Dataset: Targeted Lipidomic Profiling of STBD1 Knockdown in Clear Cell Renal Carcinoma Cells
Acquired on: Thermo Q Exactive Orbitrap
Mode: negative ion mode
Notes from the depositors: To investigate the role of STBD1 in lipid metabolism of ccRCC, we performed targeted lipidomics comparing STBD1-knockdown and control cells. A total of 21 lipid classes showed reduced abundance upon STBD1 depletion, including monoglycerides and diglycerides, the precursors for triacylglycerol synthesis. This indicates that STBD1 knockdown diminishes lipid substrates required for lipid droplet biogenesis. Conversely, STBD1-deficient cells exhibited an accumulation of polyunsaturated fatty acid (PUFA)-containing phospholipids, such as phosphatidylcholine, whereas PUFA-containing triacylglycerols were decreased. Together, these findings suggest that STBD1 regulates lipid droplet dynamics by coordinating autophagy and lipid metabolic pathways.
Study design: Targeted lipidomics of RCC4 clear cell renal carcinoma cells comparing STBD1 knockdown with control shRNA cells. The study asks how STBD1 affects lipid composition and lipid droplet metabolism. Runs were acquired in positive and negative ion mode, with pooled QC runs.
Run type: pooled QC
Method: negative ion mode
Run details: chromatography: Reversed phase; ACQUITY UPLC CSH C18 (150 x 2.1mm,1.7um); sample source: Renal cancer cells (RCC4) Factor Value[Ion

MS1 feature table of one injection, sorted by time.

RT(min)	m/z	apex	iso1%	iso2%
4.81	256.7769	6.7e4	-	-
4.81	219.8623	6.6e4	-	-
4.81	267.8481	6.1e4	-	-
4.81	390.8708	5.8e4	-	-
4.81	502.1384	5.6e4	-	-
4.81	258.9159	5.4e4	-	-
4.81	241.9462	4.4e4	-	-
4.81	223.8392	4.4e4	-	-
4.81	326.9036	4.2e4	-	-
4.81	299.9193	4.0e4	-	-
4.81	227.8941	3.7e4	-	-
4.81	346.8719	3.4e4	-	-
4.81	384.8623	3.1e4	-	-
4.81	504.1349	3.0e4	-	-
4.81	320.8866	2.9e4	-	-
4.81	367.9068	2.8e4	-	-
4.81	348.8697	2.5e4	-	-
4.81	263.8527	2.3e4	-	-
4.81	316.8747	2.2e4	-	-
4.81	362.8755	2.2e4	-	-
4.81	307.8980	2.2e4	-	-
4.81	275.8798	1.8e4	-	-
4.84	216.7803	2.3e4	-	-
4.84	214.7828	2.2e4	-	-
4.86	655.4222	2.5e4	-	-
4.92	553.4595	2.1e4	-	-
4.96	839.4878	2.1e4	59	-
4.96	395.1899	2.0e4	26	-
4.98	815.4883	2.1e4	62	-
5.01	459.3274	4.5e4	43	-
5.03	425.3068	1.6e4	-	-
5.09	458.4222	2.7e4	30	-
5.16	243.9530	4.8e4	-	-
5.28	568.1130	5.7e4	42	61
5.28	248.9868	2.6e4	-	-
5.28	526.1703	1.5e4	-	-
5.31	578.1417	1.9e5	36	36
5.31	479.2246	8.0e4	32	47
5.31	559.2169	6.2e4	38	-
5.31	588.1707	6.1e4	39	-
5.31	765.4721	3.5e4	48	-
5.31	489.2535	2.5e4	-	-
5.31	628.1240	2.2e4	43	-
5.31	638.1524	2.0e4	-	-
5.31	226.9626	1.7e4	-	-
5.34	808.0386	2.0e4	-	-
5.36	431.2474	3.4e4	-	-
5.36	810.0363	2.1e4	-	-
5.39	459.3274	6.5e4	29	-
5.39	650.4404	2.9e4	35	-
5.39	1326.7541	2.9e4	83	-
5.42	1069.4644	2.9e4	57	-
5.44	583.3778	1.0e5	34	-
5.44	593.4065	6.6e4	27	-
5.44	505.3328	4.7e4	27	-
5.47	933.4906	7.0e4	72	-
5.53	1124.6774	3.8e4	-	-
5.53	562.3880	3.7e4	-	-
5.53	536.3729	3.5e4	-	-
5.53	473.3061	3.4e4	-	-
5.55	474.3625	1.0e5	35	-
5.55	594.8385	3.1e4	-	-
5.55	308.9164	2.9e4	-	-
5.55	239.1286	2.8e4	-	-
5.55	714.8440	2.6e4	-	-
5.55	333.9385	2.4e4	-	-
5.55	901.5443	2.2e4	-	-
5.55	232.9146	2.0e4	-	-
5.55	466.8744	2.0e4	-	-
5.58	396.8912	1.8e5	-	-
5.58	254.9263	1.0e5	-	-
5.58	374.9067	9.6e4	-	-
5.58	221.1544	9.1e4	-	-
5.58	578.8694	8.3e4	-	-
5.58	464.8786	8.2e4	-	-
5.58	328.9038	8.0e4	-	-
5.58	362.9411	7.5e4	-	-
5.58	304.9142	6.7e4	-	-
5.58	600.8536	6.7e4	-	-
5.58	1352.7691	6.5e4	80	-
5.58	532.8660	5.9e4	-	-
5.58	400.1694	5.7e4	-	-
5.58	430.9278	5.4e4	-	-
5.58	576.8643	5.1e4	-	-
5.58	507.8759	5.1e4	-	-
5.58	351.2519	4.6e4	-	-
5.58	445.1496	4.6e4	-	-
5.58	511.8526	4.4e4	-	-
5.58	225.8970	4.4e4	-	-
5.58	526.8505	4.0e4	-	-
5.58	495.8463	4.0e4	-	-
5.58	402.8851	3.9e4	-	-
5.58	260.9161	3.2e4	-	-
5.58	229.9202	3.2e4	-	-
5.58	300.9023	3.0e4	-	-
5.58	316.8971	3.0e4	-	-
5.58	288.9365	3.0e4	-	-
5.58	393.8936	2.8e4	-	-
5.58	375.8781	2.7e4	-	-
5.58	579.8407	2.6e4	-	-
5.58	285.9086	2.5e4	-	-
5.58	432.8654	2.5e4	-	-
5.58	233.9302	2.4e4	-	-
5.58	569.8488	2.3e4	-	-
5.58	426.2446	2.3e4	-	-
5.58	267.1968	2.3e4	-	-
5.58	792.8603	2.2e4	-	-
5.58	269.1550	2.0e4	-	-
5.58	203.0598	2.0e4	-	-
5.58	520.8595	1.9e4	-	-
5.58	384.8628	1.9e4	-	-
5.58	221.0246	1.9e4	-	-
5.58	231.8709	1.8e4	-	-
5.58	221.0818	1.8e4	-	-
5.58	560.8859	1.7e4	-	-
5.58	225.9598	1.6e4	-	-
5.60	310.9312	2.0e5	-	-
5.60	265.1480	1.9e5	-	-
5.60	399.1846	1.7e5	20	-
5.60	791.4873	1.7e5	43	-
5.60	457.1443	1.6e5	-	-
5.60	460.1456	1.5e5	-	-
5.60	311.2020	1.5e5	22	-
5.60	439.8887	1.5e5	-	-
5.60	231.9314	1.3e5	-	-
5.60	236.1052	1.3e5	-	-
5.60	418.1587	1.2e5	30	37
5.60	650.8685	1.2e5	-	-
5.60	371.9010	1.0e5	37	-
5.60	656.8852	9.8e4	-	-
5.60	440.8893	7.7e4	-	-
5.60	367.2642	7.6e4	-	-
5.60	841.5035	7.4e4	39	-
5.60	398.8866	7.2e4	-	-
5.60	462.8792	7.0e4	-	-
5.60	382.1818	7.0e4	-	-
5.60	394.8906	6.7e4	-	-
5.60	421.2268	6.4e4	-	-
5.60	443.8657	6.3e4	-	-
5.60	365.8875	6.1e4	-	-
5.60	239.9491	6.0e4	-	-
5.60	322.9141	5.8e4	-	-
5.60	718.8553	5.6e4	-	-
5.60	215.8682	5.6e4	-	-
5.60	433.8747	5.5e4	-	-
5.60	390.9018	5.4e4	-	-
5.60	368.8897	5.4e4	-	-
5.60	598.8544	5.3e4	-	-
5.60	545.1376	5.3e4	-	-
5.60	473.3063	5.0e4	-	-
5.60	294.9531	4.9e4	-	-
5.60	508.8766	4.7e4	-	-
5.60	427.8585	4.7e4	-	-
5.60	468.8969	4.7e4	-	-
5.60	724.8730	4.5e4	-	-
5.60	226.9659	4.5e4	-	-
5.60	575.8637	4.2e4	-	-
5.60	644.8513	4.2e4	-	-
5.60	504.8651	4.2e4	-	-
5.60	238.9315	4.1e4	-	-
5.60	501.8617	4.1e4	-	-
5.60	530.8669	4.1e4	-	-
5.60	536.8847	4.0e4	-	-
5.60	604.8721	4.0e4	-	-
5.60	504.1173	3.8e4	-	-
5.60	643.8507	3.7e4	-	-
5.60	458.8631	3.6e4	-	-
5.60	512.8792	3.3e4	-	-
5.60	444.8914	3.3e4	-	-
5.60	458.8896	3.2e4	-	-
5.60	326.9037	3.0e4	-	-
5.60	255.8223	3.0e4	-	-
5.60	322.9048	3.0e4	-	-
5.60	211.0973	2.8e4	-	-
5.60	563.8341	2.8e4	-	-
5.60	231.9173	2.8e4	-	-
5.60	666.8420	2.8e4	-	-
5.60	424.9112	2.7e4	-	-
5.60	361.1639	2.6e4	-	-
5.60	668.8413	2.6e4	-	-
5.60	241.9462	2.6e4	-	-
5.60	202.9393	2.6e4	-	-
5.60	204.9400	2.5e4	-	-
5.60	332.9222	2.5e4	-	-
5.60	566.9031	2.5e4	-	-
5.60	712.8385	2.4e4	-	-
5.60	330.8993	2.4e4	-	-
5.60	767.4871	2.4e4	-	-
5.60	456.8618	2.4e4	-	-
5.60	390.8731	2.3e4	-	-
5.60	631.8218	2.3e4	-	-
5.60	281.2123	2.2e4	-	-
5.60	370.8865	2.2e4	-	-
5.60	207.9309	2.2e4	-	-
5.60	267.8480	2.1e4	-	-
5.60	524.8498	2.1e4	-	-
5.60	216.7803	2.1e4	-	-
5.60	247.9829	2.0e4	-	-
5.60	227.8940	2.0e4	-	-
5.60	534.8617	2.0e4	-	-
5.60	568.8399	2.0e4	-	-
5.60	250.9815	2.0e4	-	-
5.60	429.8597	2.0e4	-	-
5.60	341.2697	2.0e4	-	-
5.60	658.8120	1.9e4	-	-
5.60	210.9493	1.9e4	-	-
5.60	438.8746	1.9e4	-	-
5.60	492.8982	1.8e4	-	-
5.60	325.9069	1.8e4	-	-
5.63	325.2175	9.9e4	32	-
5.63	239.9027	8.7e4	-	-
5.63	442.8943	7.4e4	-	-
5.63	510.8820	7.1e4	-	-
5.63	436.8775	5.4e4	-	-
5.63	229.8739	4.8e4	-	-
5.63	580.8663	4.0e4	-	-
5.63	205.8394	3.9e4	-	-
5.63	386.8622	3.7e4	-	-
5.63	283.1705	3.6e4	-	-
5.63	339.2330	3.5e4	-	-
5.63	338.1976	3.3e4	-	-
5.63	248.9094	3.1e4	-	-
5.63	254.9168	3.1e4	-	-
5.63	400.9094	3.0e4	-	-
5.63	381.2802	3.0e4	-	-
5.63	442.1505	3.0e4	-	-
5.63	498.9153	2.7e4	-	-
5.63	275.8796	2.6e4	-	-
5.63	640.8397	2.5e4	-	-
5.63	636.8277	2.3e4	-	-
5.63	352.9125	2.1e4	-	-
5.63	303.9137	2.1e4	-	-
5.63	454.8500	1.9e4	-	-
5.63	634.8902	1.9e4	-	-
5.63	296.8906	1.8e4	-	-
5.63	434.8617	1.6e4	-	-
5.63	220.1466	1.6e4	-	-
5.63	497.8479	1.5e4	-	-
5.66	306.9194	8.1e4	-	-
5.66	572.8522	4.4e4	-	-
5.66	321.2803	3.1e4	-	-
5.66	200.8584	2.8e4	-	-
5.66	935.5058	2.6e4	-	-
5.66	708.8274	2.5e4	-	-
5.66	526.8749	2.4e4	-	-
5.66	376.9038	2.3e4	-	-
5.66	212.9105	1.8e4	-	-
5.68	409.2056	9.1e4	30	-
5.68	248.9840	2.2e4	-	-
5.68	340.9406	2.2e4	-	-
5.68	469.9135	1.9e4	-	-
5.71	1149.6911	4.4e4	55	-
5.71	454.2032	3.5e4	-	-
5.74	717.5191	1.7e4	-	-
5.74	325.8625	1.6e4	-	-
5.79	913.5841	6.9e4	75	-
5.82	951.5762	1.7e5	57	51
5.82	961.6051	1.3e5	60	-
5.82	978.5953	3.3e4	-	-
5.84	495.3041	2.9e4	-	-
5.87	817.5036	1.0e5	51	-
5.87	619.3100	9.2e4	41	-
5.87	522.3231	4.0e4	-	-
5.87	459.3272	2.9e4	-	-
5.92	842.5552	1.5e4	47	-
5.95	767.4877	1.7e4	-	-
6.03	805.5038	3.1e4	69	-
6.06	843.5191	4.3e4	45	-
6.11	743.4876	2.5e4	52	-
6.11	1137.6915	2.4e4	-	-
6.11	520.3777	1.5e4	-	-
6.14	786.8437	1.9e4	-	-
6.19	495.3040	3.8e4	34	-
6.19	505.3332	1.5e4	-	-
6.22	459.3275	8.3e4	33	-
6.22	836.5661	2.5e4	48	-
6.22	862.5821	1.6e4	-	-
6.24	769.5029	8.2e4	41	11
6.24	820.5715	6.3e4	62	13
6.27	395.2444	3.5e4	-	-
6.27	780.5193	2.0e4	-	-
6.27	846.5858	2.0e4	-	-
6.32	1370.7805	2.8e4	69	-
6.37	855.5036	4.1e4	57	-
6.37	611.4088	3.5e4	-	-
6.40	870.5379	1.8e4	-	-
6.43	796.5192	5.4e4	-	-
6.43	248.9867	3.0e4	-	-
6.43	693.4716	2.5e4	56	-
6.43	929.4779	2.4e4	-	-
6.45	861.4907	4.3e4	55	-
6.48	239.0595	1.9e4	-	-
6.48	844.5711	1.6e4	-	-
6.51	225.1493	1.8e4	-	-
6.53	1370.7796	4.3e4	-	-
6.53	997.4671	1.6e4	-	-
6.56	719.4872	1.4e5	43	12
6.56	1023.4808	6.5e4	69	-
6.56	1558.7472	6.2e4	78	-
6.56	1235.9926	4.3e4	-	-
6.56	877.4770	4.1e4	67	49
6.56	1091.4672	3.6e4	69	-
6.56	758.5341	2.5e4	-	-
6.56	918.4356	2.3e4	83	-
6.56	1013.4503	2.2e4	-	-
6.56	895.5480	2.0e4	-	-
6.56	787.4740	1.9e4	-	-
6.56	401.9257	1.9e4	-	-
6.56	904.4948	1.8e4	-	-
6.59	955.4929	1.2e5	59	24
6.59	1490.7611	1.1e5	91	46
6.59	1040.6376	5.7e4	-	-
6.59	945.4638	2.8e4	70	57
6.59	1408.7009	2.0e4	-	-
6.59	1159.4544	2.0e4	-	-
6.59	1234.1337	1.6e4	-	-
6.59	212.9106	1.5e4	-	-
6.64	907.5344	2.4e4	-	-
6.64	355.1586	2.3e4	-	-
6.64	872.5461	1.7e4	-	-
6.67	678.4723	4.8e4	41	-
6.67	1423.6596	4.8e4	-	-
6.67	1167.7024	3.5e4	-	-
6.70	1287.6811	1.7e5	74	28
6.70	1355.6687	1.0e5	-	-
6.70	652.4561	5.0e4	39	-
6.70	1209.6645	4.2e4	-	-
6.70	1211.6640	3.4e4	-	-
6.70	1205.6204	2.5e4	-	-
6.70	257.8193	1.6e4	-	-
6.72	409.3115	5.5e4	-	-
6.72	813.4915	2.4e4	-	-
6.72	756.5185	1.9e4	-	-
6.75	745.5032	1.7e5	52	13
6.75	795.5169	8.8e4	-	-
6.75	1380.8011	2.4e4	-	-
6.78	1134.6410	1.9e4	-	-
6.78	355.3222	1.8e4	-	-
6.78	226.9627	1.8e4	-	-
6.78	863.5057	1.6e4	-	-
6.78	400.9096	1.5e4	-	-
6.78	485.3486	1.5e4	-	-
6.81	1066.6534	5.9e4	74	31
6.81	845.5346	4.2e4	56	-
6.81	446.3770	3.4e4	-	-
6.81	364.8780	1.5e4	-	-
6.83	787.5226	1.4e5	44	-
6.83	923.4973	4.4e4	45	-
6.83	659.5135	3.4e4	54	-
6.83	991.4835	2.3e4	-	-
6.83	781.4885	2.2e4	-	-
6.83	590.4195	1.8e4	-	-
6.83	1468.4214	1.6e4	-	-
6.83	216.7802	1.5e4	-	-
6.86	564.4039	1.3e5	29	-
6.86	878.5854	1.1e5	55	-
6.86	855.5100	7.1e4	50	-
6.86	946.5717	3.9e4	-	-
6.86	734.4766	2.7e4	54	-
6.86	709.5063	2.4e4	-	-
6.86	845.4817	2.2e4	-	-
6.86	632.3914	2.0e4	-	-
6.86	530.4065	1.8e4	-	-
6.88	646.8567	3.4e4	-	-
6.91	822.5355	1.9e5	28	-
6.91	890.5219	2.7e4	-	-
6.91	958.5087	2.2e4	-	-
6.91	820.5694	1.8e4	61	-
6.91	600.8539	1.6e4	-	-
6.94	975.5221	5.1e4	57	-
6.94	296.8904	2.0e4	-	-
6.94	782.5345	1.9e4	-	-
6.94	209.0818	1.8e4	-	-
6.94	267.8482	1.5e4	-	-
6.97	1424.7895	6.2e4	-	-
6.97	1493.7786	2.1e4	-	-
6.97	780.5192	1.8e4	-	-
6.97	786.8431	1.6e4	-	-
6.99	807.5029	1.8e5	46	12
6.99	858.4741	8.4e4	37	-
6.99	926.4598	5.6e4	37	-
6.99	712.4690	3.7e4	-	-
6.99	780.4564	3.2e4	-	-
6.99	794.5562	3.2e4	-	-
6.99	875.4937	2.1e4	-	-
7.02	790.4858	1.7e5	47	-
7.02	881.5246	1.2e5	43	-
7.02	735.5220	3.9e4	43	-
7.02	803.5100	3.0e4	51	-
7.02	994.4480	2.9e4	-	-
7.02	920.4434	2.2e4	-	-
7.02	219.0871	2.0e4	-	-
7.02	231.8710	2.0e4	-	-
7.02	327.2179	1.7e4	-	-
7.02	204.9400	1.6e4	-	-
7.02	881.4802	1.6e4	-	-
7.02	367.9068	1.6e4	-	-
7.02	852.4547	1.5e4	-	-
7.05	813.5382	2.0e5	57	15
7.05	904.6008	1.3e5	62	-
